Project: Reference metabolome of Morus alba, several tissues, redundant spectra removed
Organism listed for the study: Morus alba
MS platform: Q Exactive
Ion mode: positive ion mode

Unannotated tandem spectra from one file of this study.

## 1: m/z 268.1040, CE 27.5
s (over 50%): 136.062.

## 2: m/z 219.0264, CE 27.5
s (over 50%): 94.065. m (15 to 50%): 62.047 144.811.

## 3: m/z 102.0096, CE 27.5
s (over 50%): 60.959. m (15 to 50%): 56.050. w (up to 15%): 56.966 59.962 75.946 84.012 100.025.

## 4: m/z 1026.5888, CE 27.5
s (over 50%): 313.273. m (15 to 50%): 436.282 454.293. w (up to 15%): 71.086 81.071 85.102 95.086 155.010 282.279 393.240.
